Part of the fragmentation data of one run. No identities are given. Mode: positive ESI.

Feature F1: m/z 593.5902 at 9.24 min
m/z|Rel. Int.
117.0905|100.0
118.0962|15.7
175.1357|31.3
186.1259|39.6
204.1559|14.1
215.1475|17.0
233.1754|23.3
236.2366|31.8
244.1655|24.2
264.2701|15.7
310.3091|21.0
573.5263|42.9
576.5663|14.5
593.5892|18.8

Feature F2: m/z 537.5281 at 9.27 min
m/z|Rel. Int.
198.1413|8.0
222.1335|7.3
224.2028|7.5
225.0400|10.5
261.1604|7.1
281.2950|20.6
282.2769|100.0
283.2859|8.4
284.9745|7.3
309.3278|6.9
355.0776|12.9
371.1005|10.5
535.3732|8.2
535.4213|7.5

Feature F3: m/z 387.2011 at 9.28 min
m/z|Rel. Int.
97.1020|6.4
100.0751|5.1
176.0294|6.7
188.1933|8.3
225.0487|6.9
226.2180|5.3
257.2292|5.5
327.2084|5.5
331.0697|6.7
339.3429|15.6
341.1901|26.4
385.2558|35.6
385.3359|21.2
387.1969|100.0

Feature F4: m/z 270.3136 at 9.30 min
m/z|Rel. Int.
85.1075|6.0
102.0906|7.3
109.1006|4.8
110.0658|5.2
159.1085|4.1
198.1440|4.5
240.1724|4.1
268.2725|3.9
270.3115|100.0

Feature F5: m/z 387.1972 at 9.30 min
m/z|Rel. Int.
135.1166|4.3
273.2527|4.0
283.1485|8.5
283.2652|4.3
301.1385|3.5
320.9093|5.0
325.1028|3.5
339.3444|10.9
341.2003|6.8
342.1974|3.5
385.2099|3.6
385.2601|24.6
385.3062|3.3
387.1992|100.0

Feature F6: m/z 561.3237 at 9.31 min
m/z|Rel. Int.
87.0431|32.9
174.1472|8.4
185.1343|8.9
240.0980|11.1
282.2788|100.0
309.3193|12.5
310.2614|11.5
310.3103|81.0
327.3218|10.8
515.3038|10.1
558.4662|12.7
559.3768|91.8
559.5317|16.8
561.3234|83.9

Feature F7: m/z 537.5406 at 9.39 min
m/z|Rel. Int.
87.0469|11.6
183.1035|7.4
223.0653|9.0
262.2546|9.0
281.2913|14.4
282.2784|100.0
283.2808|28.2
299.3065|13.4
355.0697|14.0
471.2393|8.8
471.3900|7.0
477.2963|6.8
534.4415|12.0
536.0032|7.0

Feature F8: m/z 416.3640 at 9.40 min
m/z|Rel. Int.
97.1036|13.4
119.0848|9.8
122.0682|7.9
123.0785|11.3
150.0663|18.3
151.0736|62.2
152.0806|18.9
191.1088|37.5
192.1083|7.6
205.1225|8.8
263.2085|8.5
291.1932|7.6
390.2250|10.1
416.3650|100.0

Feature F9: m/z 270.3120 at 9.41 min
m/z|Rel. Int.
99.1228|8.0
203.0936|6.7
251.1618|17.2
270.3145|100.0

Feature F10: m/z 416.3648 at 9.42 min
m/z|Rel. Int.
107.0503|2.4
119.0815|4.1
121.0649|3.2
137.0587|2.9
150.0658|18.8
151.0754|61.2
152.0805|9.1
161.0969|3.3
177.0846|2.6
191.1067|16.0
291.2386|2.6
311.2941|2.8
388.3477|2.8
416.3629|100.0

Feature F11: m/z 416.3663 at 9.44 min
m/z|Rel. Int.
119.0817|10.2
123.0807|13.3
136.0886|7.0
151.0739|61.5
152.0827|15.1
169.0341|7.8
184.0934|7.3
191.1070|8.1
219.1413|8.3
226.1358|7.6
263.2361|7.8
345.2510|8.1
361.2646|7.3
416.3642|100.0

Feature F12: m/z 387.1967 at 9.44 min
m/z|Rel. Int.
74.9110|5.4
81.0339|6.7
97.0619|7.4
115.9625|4.7
261.1954|6.7
341.2016|15.3
342.2067|6.4
367.2737|6.4
369.3075|5.2
371.2115|5.9
385.2230|10.9
385.2575|9.1
385.3055|9.9
387.1974|100.0

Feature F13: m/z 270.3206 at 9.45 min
m/z|Rel. Int.
85.1028|62.9
95.0759|65.7
113.1310|57.2
153.1271|60.0
177.1646|80.0
209.1178|60.0
214.0970|100.0
254.2459|54.3

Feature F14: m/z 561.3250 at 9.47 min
m/z|Rel. Int.
124.0870|18.0
202.0986|6.0
281.2934|9.5
282.2793|49.5
309.3212|10.6
310.3094|62.5
327.3352|11.8
353.2327|6.6
515.3132|8.5
533.3089|7.0
545.4850|9.3
559.3839|100.0
559.5168|17.6
561.3257|97.3

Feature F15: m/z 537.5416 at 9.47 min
m/z|Rel. Int.
117.0916|8.2
133.0847|6.2
219.1206|8.0
281.2734|6.8
281.2980|19.2
282.2810|100.0
283.2802|25.2
284.2953|6.5
299.3065|23.7
301.2798|6.3
534.4132|8.2
535.3397|7.2
535.4279|7.0
537.5438|42.8

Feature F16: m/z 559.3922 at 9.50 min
m/z|Rel. Int.
109.1009|36.0
124.0844|100.0
193.0988|24.7
218.0849|36.0
279.2340|41.6
280.2145|28.1
294.2851|27.0
443.0627|30.3
469.2959|42.7
515.0566|25.8
515.3163|36.0
517.4888|28.1
556.3680|48.3
556.5266|29.2

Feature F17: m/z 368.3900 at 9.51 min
m/z|Rel. Int.
89.0560|37.3
119.0846|47.8
129.0678|40.3
183.1840|100.0
184.1703|43.3
256.2624|28.4
268.2275|38.8
324.1269|23.9
355.0580|25.4
366.0716|32.8

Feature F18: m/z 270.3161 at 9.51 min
m/z|Rel. Int.
81.0679|68.8
85.0958|90.6
121.1120|100.0
166.0449|62.5

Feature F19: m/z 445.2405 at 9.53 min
m/z|Rel. Int.
84.0456|5.1
85.0974|5.5
131.0849|5.1
145.1039|5.1
183.1172|4.9
212.1646|6.0
224.0043|5.5
245.2199|6.2
322.2534|4.9
399.2314|10.8
429.0884|5.5
443.2417|7.9
443.3300|57.0
445.2371|100.0

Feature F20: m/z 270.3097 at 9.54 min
m/z|Rel. Int.
77.9112|75.0
85.0987|100.0
165.1680|79.2

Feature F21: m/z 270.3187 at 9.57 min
m/z|Rel. Int.
172.1131|6.0
204.0424|7.0
270.3158|100.0

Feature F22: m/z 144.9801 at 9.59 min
m/z|Rel. Int.
104.0449|11.5
121.9660|100.0
128.1049|4.9
131.9645|4.4
144.9829|21.7

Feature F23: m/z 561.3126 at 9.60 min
m/z|Rel. Int.
87.0471|10.3
124.0873|25.6
263.2336|7.0
282.2772|11.6
294.2731|8.3
310.3083|37.7
327.3394|8.6
458.2817|9.2
515.3152|11.8
558.4122|7.0
559.3814|100.0
559.4607|8.5
559.5159|11.2
561.3209|76.9

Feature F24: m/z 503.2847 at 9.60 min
m/z|Rel. Int.
145.0812|8.5
237.2184|7.2
273.1939|8.8
287.1925|6.1
311.1929|6.9
353.2390|6.3
369.6549|8.3
394.3070|7.2
399.2343|9.9
457.2782|22.0
497.8347|8.3
501.2987|16.2
501.3334|18.5
503.2838|100.0

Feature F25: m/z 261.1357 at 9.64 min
m/z|Rel. Int.
110.0889|76.2
127.0890|85.8
221.1196|100.0

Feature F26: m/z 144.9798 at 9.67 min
m/z|Rel. Int.
85.0378|3.9
92.0582|5.3
121.9644|100.0
123.9633|5.0
131.9653|10.9
144.9823|35.4

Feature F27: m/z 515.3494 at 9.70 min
m/z|Rel. Int.
98.9867|5.7
159.0642|5.2
256.2632|4.3
267.1672|4.0
271.3128|5.9
275.1924|4.5
399.2047|4.0
469.3096|13.0
493.0490|4.7
512.3081|5.7
512.4230|8.1
512.5166|6.8
513.4612|4.2
515.3547|100.0

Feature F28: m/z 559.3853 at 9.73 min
m/z|Rel. Int.
87.0439|19.6
117.0923|7.4
203.1246|8.0
239.0023|13.7
262.8358|11.3
285.0440|13.4
469.1709|9.2
515.3065|11.6
540.4405|8.0
556.3672|23.5
556.4503|10.1
556.5570|14.3
557.3730|16.4
559.3834|100.0

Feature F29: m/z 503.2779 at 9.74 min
m/z|Rel. Int.
89.0610|5.2
111.1159|4.8
185.1530|4.8
206.0411|5.2
209.1411|5.6
231.2045|5.2
268.3106|5.6
304.2639|5.2
330.1333|5.0
357.2608|5.0
457.2794|6.8
458.2810|8.7
501.3359|12.1
503.2833|100.0

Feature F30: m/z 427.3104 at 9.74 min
m/z|Rel. Int.
144.1039|89.3
149.1322|64.3
159.1207|78.6
179.0703|78.6
179.1028|89.3
268.8152|67.9
317.2429|85.7
425.2167|100.0

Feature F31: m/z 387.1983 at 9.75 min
m/z|Rel. Int.
94.0896|6.6
176.1059|6.9
181.1617|6.0
283.1418|5.4
297.2130|6.9
341.1960|10.9
385.1779|5.7
385.2545|50.7
387.2019|100.0

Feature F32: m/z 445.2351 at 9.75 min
m/z|Rel. Int.
117.0928|5.5
140.0444|5.8
189.1584|7.7
195.0563|5.8
266.8659|5.3
313.2037|5.1
313.2725|6.2
383.1111|5.5
399.2324|18.4
427.0675|5.5
429.0979|5.8
443.2992|35.0
443.3373|40.5
445.2417|100.0

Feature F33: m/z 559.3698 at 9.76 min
m/z|Rel. Int.
124.0886|91.2
125.0403|70.6
126.0616|67.7
163.0059|67.7
311.2944|67.7
312.3001|88.2
314.2703|85.3
515.3256|94.1
516.3273|88.2
556.3741|88.2
556.5354|73.5
557.3834|88.2
557.4108|76.5
557.4576|100.0

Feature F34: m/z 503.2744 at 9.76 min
m/z|Rel. Int.
81.0705|9.8
153.0038|9.1
170.0845|14.5
185.1942|8.8
281.2150|8.1
288.1834|14.1
343.1740|12.1
372.2704|8.4
399.2346|9.1
432.3882|10.1
443.3341|8.8
457.2747|32.3
501.3468|16.8
503.2775|100.0

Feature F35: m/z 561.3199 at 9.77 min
m/z|Rel. Int.
89.0603|7.5
165.1283|4.9
206.9020|4.7
237.1375|4.7
244.1670|4.9
246.1377|5.8
282.2786|23.2
310.3102|6.5
327.3340|6.7
515.3162|11.9
559.3814|81.2
559.5167|24.0
559.5555|14.5
561.3243|100.0

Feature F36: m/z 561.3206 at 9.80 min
m/z|Rel. Int.
124.0879|5.5
209.1477|5.5
282.2778|20.0
283.2776|7.1
285.3037|6.7
310.3063|20.6
350.2892|4.9
403.2453|4.9
513.3764|4.9
515.3272|9.0
516.3242|7.1
559.3829|90.2
559.5175|18.8
561.3257|100.0

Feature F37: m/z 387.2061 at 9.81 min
m/z|Rel. Int.
111.1160|4.9
229.0029|4.3
239.1522|6.2
283.1438|6.0
317.2540|5.7
339.3547|9.2
341.1933|12.5
384.2713|10.3
385.2102|10.8
385.2560|33.6
387.2015|100.0

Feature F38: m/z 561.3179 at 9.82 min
m/z|Rel. Int.
124.0839|6.7
132.0991|7.6
180.1068|6.5
180.1655|5.8
210.1821|6.3
245.8545|7.4
281.2953|6.3
310.3020|9.2
515.3244|12.6
517.3179|6.5
559.2401|8.8
559.3778|100.0
559.5182|22.9
561.3257|86.7

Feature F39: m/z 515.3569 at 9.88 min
m/z|Rel. Int.
133.0763|70.3
135.1003|67.6
206.1107|81.1
306.7822|59.5
372.9532|91.9
422.0286|81.1
468.9532|83.8
469.3278|94.6
471.3501|78.4
510.0108|56.8
512.4962|86.5
513.2628|62.2
513.3825|75.7
513.4975|100.0

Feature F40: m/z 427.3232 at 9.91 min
m/z|Rel. Int.
90.9750|48.6
95.0912|78.3
161.0594|75.6
165.0984|78.3
235.0253|73.0
267.2639|54.0
272.2377|100.0
281.0760|56.7
373.3682|43.2
425.2123|75.6
425.4555|43.2

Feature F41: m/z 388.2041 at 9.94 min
m/z|Rel. Int.
80.9480|47.6
90.9737|57.1
184.9800|39.7
333.1525|36.5
341.1904|55.5
342.1945|42.8
343.1979|50.8
383.6675|30.1
386.2763|73.0
388.2072|100.0

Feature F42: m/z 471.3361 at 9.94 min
m/z|Rel. Int.
81.0713|6.7
140.0369|5.6
161.1342|7.1
177.1118|6.1
243.1302|4.6
285.8367|7.3
300.2689|4.0
345.1492|4.4
425.3233|4.2
445.3070|5.2
468.3546|8.2
469.2022|9.4
469.3167|6.3
471.3313|100.0

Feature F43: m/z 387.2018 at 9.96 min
m/z|Rel. Int.
93.0581|5.9
109.1009|6.1
295.1874|3.8
341.1940|5.5
341.7177|3.6
355.9702|7.2
385.1647|8.0
385.2570|17.8
385.2929|11.8
387.2010|100.0

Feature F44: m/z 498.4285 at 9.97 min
m/z|Rel. Int.
87.0408|12.2
137.0965|7.9
160.1153|10.9
190.0808|7.3
232.1337|21.0
233.1422|9.1
260.1975|10.3
338.9856|7.6
428.4374|10.9
495.5635|20.7
496.3185|8.2
496.5129|8.5
496.5605|7.6
498.4258|100.0

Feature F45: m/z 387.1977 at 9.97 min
m/z|Rel. Int.
118.0307|4.4
155.1407|5.2
181.9476|4.4
339.3492|3.7
341.1871|4.2
351.1432|6.8
385.2136|4.9
385.2495|17.3
387.1969|100.0

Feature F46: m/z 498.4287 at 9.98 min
m/z|Rel. Int.
87.0432|15.9
172.0785|7.0
191.0920|10.0
193.1179|5.0
201.1598|6.2
232.1405|19.9
233.1386|10.6
243.2826|4.8
495.3537|6.6
495.5294|13.3
495.5721|9.8
496.3271|4.8
496.5158|8.6
498.4280|100.0

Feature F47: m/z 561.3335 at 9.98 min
m/z|Rel. Int.
85.1022|5.8
200.1467|4.3
264.2670|5.3
282.2828|9.5
283.2683|8.2
285.1633|5.4
307.1852|4.1
310.3099|16.5
346.3471|4.3
400.2300|4.9
515.3210|22.2
558.5007|3.9
559.3851|100.0
559.5129|18.7

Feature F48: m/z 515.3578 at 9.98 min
m/z|Rel. Int.
98.9887|100.0
149.0381|52.9
275.1165|64.7
283.2628|94.1
311.2923|64.7
355.2704|88.3
386.2306|85.3
387.1368|91.2
469.3193|91.2
479.0417|58.8
480.8058|64.7
512.4332|64.7
512.5141|85.3
512.5636|82.4

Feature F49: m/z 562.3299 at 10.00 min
m/z|Rel. Int.
111.1176|6.7
195.0385|11.0
282.2802|30.5
310.3074|26.2
327.3318|8.0
406.4157|6.7
415.2302|10.6
469.3155|8.4
505.2741|7.4
515.3222|9.7
559.3818|100.0
559.5170|7.4
560.3846|35.7
562.3379|30.7

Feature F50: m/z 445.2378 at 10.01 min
m/z|Rel. Int.
157.1018|3.9
171.0158|3.8
241.1945|3.2
267.1551|3.0
278.1852|4.5
291.2855|2.9
339.2154|4.8
399.2100|5.0
399.2549|8.4
400.2324|11.2
402.9954|5.2
437.9896|4.8
443.3250|25.4
445.2411|100.0

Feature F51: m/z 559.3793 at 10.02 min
m/z|Rel. Int.
87.0440|4.4
111.1212|5.4
177.0993|4.4
203.1384|6.6
330.8499|5.1
415.2365|5.4
457.2839|7.9
473.3066|3.9
515.3231|8.0
557.2761|3.9
557.3525|7.7
557.4027|7.6
557.5084|5.0
559.3817|100.0

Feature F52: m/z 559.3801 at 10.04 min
m/z|Rel. Int.
144.1358|6.3
179.1458|6.5
283.2664|5.6
285.2659|5.1
319.1366|5.8
457.2675|4.8
510.3511|5.8
516.3207|8.2
536.8501|10.1
556.3996|14.0
556.5236|9.9
557.3741|11.4
557.5420|4.8
559.3810|100.0

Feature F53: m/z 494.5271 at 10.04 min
m/z|Rel. Int.
98.9858|19.1
133.0852|15.0
172.8599|12.7
184.8860|16.8
190.0870|15.0
232.1335|19.6
256.9439|19.1
437.2581|23.7
438.9942|18.5
459.8011|13.3
491.2747|14.4
492.4249|12.7
492.5553|11.6
494.5299|100.0

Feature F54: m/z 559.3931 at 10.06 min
m/z|Rel. Int.
87.0369|49.2
109.1029|40.7
123.1184|40.7
131.0692|39.0
148.0515|45.8
311.2945|96.6
414.2985|40.7
457.2992|50.8
515.3102|69.5
532.7792|54.2
554.8583|44.1
556.5454|100.0
557.3399|54.2
557.3691|54.2

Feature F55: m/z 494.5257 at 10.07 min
m/z|Rel. Int.
79.0517|64.1
87.0434|43.4
98.9835|100.0
121.1026|62.2
187.0354|39.6
201.8091|47.1
232.0914|45.3
242.2898|49.0
251.0370|41.5
257.2671|58.5
270.2799|69.8
356.8000|45.3
453.9780|47.1
454.3300|45.3

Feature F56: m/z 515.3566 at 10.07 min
m/z|Rel. Int.
118.9690|2.9
130.0580|3.4
256.2632|5.7
283.2641|3.4
285.1866|4.3
301.1794|4.3
453.3703|3.8
476.9986|2.8
510.8469|3.2
512.5189|4.0
513.3356|6.3
513.3864|5.8
513.4526|2.8
515.3558|100.0

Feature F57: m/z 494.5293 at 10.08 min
m/z|Rel. Int.
87.0451|5.3
98.9864|7.1
101.0951|5.5
147.1292|5.9
195.0556|5.1
244.1270|5.5
271.3286|6.7
315.2763|5.7
325.2041|5.7
381.7898|5.1
414.2055|6.7
429.4172|5.7
492.5103|6.9
494.5320|100.0

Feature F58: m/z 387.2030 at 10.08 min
m/z|Rel. Int.
158.0867|4.9
283.1487|4.1
329.1621|5.6
341.1930|19.6
342.1942|11.0
344.1441|5.8
385.1402|3.9
385.2528|47.1
387.1974|100.0

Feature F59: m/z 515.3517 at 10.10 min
m/z|Rel. Int.
80.0497|8.3
190.0819|7.4
193.1916|7.0
312.1740|5.2
350.9781|7.0
470.3256|5.2
473.9641|6.5
489.8064|5.2
495.0392|7.6
512.9933|5.2
513.1069|5.2
513.3699|9.2
513.5269|6.5
515.3540|100.0

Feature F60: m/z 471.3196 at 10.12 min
m/z|Rel. Int.
177.0864|37.0
205.1768|56.5
230.2419|76.1
231.2513|41.3
243.1571|74.0
247.0346|41.3
267.1748|43.5
336.7956|41.3
350.1559|37.0
405.1708|41.3
428.2787|39.1
469.3139|100.0
469.4282|39.1
469.4732|67.4

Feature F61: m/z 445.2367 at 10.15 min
m/z|Rel. Int.
90.9785|3.6
107.9531|5.5
218.1081|5.9
225.0358|3.4
325.1633|7.4
341.1836|7.7
371.2196|5.2
399.2214|4.8
409.3105|4.8
442.3222|3.6
442.3464|3.6
443.2529|4.8
443.3325|22.0
445.2397|100.0

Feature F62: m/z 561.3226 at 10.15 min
m/z|Rel. Int.
160.0728|5.1
161.0953|4.3
210.0282|4.8
310.3151|7.5
428.2813|4.4
473.3034|7.2
513.3785|5.8
515.3178|6.8
516.3164|7.8
524.9748|5.8
557.3626|5.3
559.3836|66.1
559.5188|18.4
561.3268|100.0

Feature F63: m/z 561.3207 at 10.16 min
m/z|Rel. Int.
175.1402|4.0
233.1836|4.3
281.3022|3.9
310.3035|6.3
311.2946|5.1
326.3402|4.2
457.2798|8.2
515.3126|12.9
541.3967|4.3
558.3784|5.6
558.5076|4.3
559.3788|100.0
559.5129|6.8
561.3237|95.6

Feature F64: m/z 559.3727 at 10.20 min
m/z|Rel. Int.
99.0826|25.0
124.0907|40.6
136.1665|29.2
204.1285|33.3
242.2793|21.9
261.1681|35.4
305.2786|21.9
311.2867|25.0
457.2894|24.0
515.3184|100.0
540.7388|38.5
556.5431|35.4
557.3992|39.6
557.5196|63.6

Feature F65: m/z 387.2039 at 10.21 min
m/z|Rel. Int.
191.0660|66.7
283.1499|33.3
320.1185|45.1
339.3292|62.7
341.1971|78.4
342.2093|47.1
385.2175|100.0
385.2704|92.1

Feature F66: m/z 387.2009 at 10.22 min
m/z|Rel. Int.
89.0564|4.0
162.0552|3.7
237.1503|2.9
238.0557|5.6
341.1864|7.0
342.1965|2.4
371.2324|3.0
375.1422|2.9
381.7300|2.4
385.2258|2.6
385.2589|11.5
385.3679|4.5
387.1959|100.0

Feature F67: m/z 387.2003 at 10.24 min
m/z|Rel. Int.
91.9904|3.2
182.1187|8.9
213.1293|3.6
242.1102|5.3
253.7555|4.7
283.1473|4.9
341.1914|9.4
343.1755|3.6
377.0158|11.9
385.2627|24.7
387.1987|100.0

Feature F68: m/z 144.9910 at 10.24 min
m/z|Rel. Int.
121.9641|100.0
122.9647|3.1
123.9648|4.0
131.9613|12.3
132.9626|2.7
135.9923|2.0

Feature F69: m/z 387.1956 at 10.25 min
m/z|Rel. Int.
97.0635|8.1
190.8990|6.2
225.1078|7.6
283.1520|4.1
331.0826|6.9
334.8968|5.7
339.3403|5.7
341.1940|11.9
357.1922|4.8
380.2431|4.5
384.1234|6.0
384.9627|5.3
385.2627|23.9
387.1979|100.0

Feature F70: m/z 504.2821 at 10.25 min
m/z|Rel. Int.
81.0707|12.6
291.2734|14.1
310.1796|16.2
357.1815|16.2
399.2368|14.1
415.2311|11.1
447.2673|12.1
457.2776|44.4
458.2956|16.7
490.1342|11.6
501.3751|28.8
501.5085|19.2
502.3882|17.2
504.2836|100.0

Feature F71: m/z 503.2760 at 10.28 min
m/z|Rel. Int.
81.0683|4.2
87.0429|4.0
165.1232|5.9
251.0011|4.4
256.2605|5.3
399.2443|4.9
411.2759|6.8
457.2769|22.2
458.2764|6.8
490.8451|4.5
498.4445|5.3
501.3423|5.3
501.4076|7.6
503.2823|100.0

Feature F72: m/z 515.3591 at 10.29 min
m/z|Rel. Int.
149.1274|3.7
167.0543|5.0
182.1159|4.8
305.1598|3.0
329.1859|4.1
442.4286|4.3
472.9678|4.6
475.0237|3.7
512.3922|4.7
512.4599|3.7
512.5204|4.4
513.2772|3.1
513.3441|8.7
515.3565|100.0

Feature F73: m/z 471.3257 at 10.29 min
m/z|Rel. Int.
89.0620|6.8
171.1349|6.0
173.1415|7.4
196.0637|6.8
204.0882|7.4
311.1590|7.6
377.1796|6.5
415.7980|6.0
452.3648|9.5
467.8166|6.0
468.3676|6.5
468.5408|10.9
469.3249|6.3
471.3244|100.0

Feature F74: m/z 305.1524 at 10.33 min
m/z|Rel. Int.
264.0885|5.2
303.1385|8.1
305.1562|100.0

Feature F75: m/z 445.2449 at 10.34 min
m/z|Rel. Int.
233.1459|5.7
241.0981|7.7
273.1653|6.1
280.2895|7.5
295.1927|4.9
353.1744|5.5
357.3167|7.7
390.2089|6.7
398.3374|6.7
399.2348|12.1
402.7464|6.9
443.2988|23.7
443.3260|18.6
445.2419|100.0

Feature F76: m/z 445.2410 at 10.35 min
m/z|Rel. Int.
309.2065|3.4
353.1903|3.9
353.6724|3.2
371.2238|3.9
389.7074|8.5
390.2176|5.0
390.7129|11.9
396.9892|3.6
399.1962|5.0
399.2286|3.4
442.4333|8.5
443.2946|27.1
443.3385|25.4
445.2379|100.0

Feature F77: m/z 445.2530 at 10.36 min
m/z|Rel. Int.
87.0395|31.2
107.9726|30.3
117.9596|22.0
151.0741|19.3
186.0983|33.9
342.1927|25.7
352.6855|22.9
355.1766|27.5
399.2307|67.0
400.2372|38.5
409.2244|23.9
432.5322|29.4
443.2843|61.5
443.3339|100.0

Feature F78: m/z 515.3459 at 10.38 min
m/z|Rel. Int.
84.0443|53.6
89.0598|100.0
125.0756|53.6
254.0370|35.7
354.1981|60.7
430.9430|42.9
436.9587|53.6
450.7759|53.6
470.1581|50.0
473.2676|33.9
474.9649|57.1
513.2519|42.9
513.3776|37.5
513.4973|89.3

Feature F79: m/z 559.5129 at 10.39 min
m/z|Rel. Int.
93.0321|12.1
203.1269|24.6
266.2780|14.6
295.7749|10.0
329.1993|9.2
369.2250|8.8
433.2964|9.2
515.3137|20.4
540.3022|8.8
556.2483|17.9
556.3644|8.8
557.2698|10.0
557.3683|20.8
559.5130|100.0

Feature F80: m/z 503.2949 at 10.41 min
m/z|Rel. Int.
117.9579|66.7
141.1670|100.0
197.0745|76.9
225.8954|71.8
274.9567|48.7
352.2095|87.2
367.8042|41.0
400.1097|56.4
437.1783|41.0
457.2822|64.1
465.9917|64.1
501.3231|97.4
501.3780|74.4

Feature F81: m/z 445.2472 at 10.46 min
m/z|Rel. Int.
121.1031|21.4
183.1053|16.4
184.8925|10.1
187.0413|10.1
205.0090|13.2
205.1046|10.7
297.0703|22.6
353.6738|10.1
378.9591|18.9
399.1153|11.3
399.2379|35.9
399.6698|10.7
443.2988|98.1
443.3341|100.0

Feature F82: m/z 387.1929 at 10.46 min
m/z|Rel. Int.
134.9779|32.8
141.0533|31.4
168.0764|44.8
223.0668|31.4
283.1466|46.3
296.3239|32.8
339.2118|44.8
341.1919|100.0
342.2007|29.9
372.2322|26.9
385.2299|43.3
385.2557|71.7

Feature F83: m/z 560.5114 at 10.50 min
m/z|Rel. Int.
256.9631|82.0
311.3027|80.0
515.3164|100.0
558.4189|82.0

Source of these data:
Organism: Homo sapiens
Instrument: maXis impact HD
Study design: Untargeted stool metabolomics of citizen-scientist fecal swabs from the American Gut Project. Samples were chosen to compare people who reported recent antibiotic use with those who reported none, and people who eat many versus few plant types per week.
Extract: 90% ethanol-water
Material: stool (fecal swab)
Method: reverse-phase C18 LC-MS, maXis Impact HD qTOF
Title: American Gut Phase 1 - Metabolomics
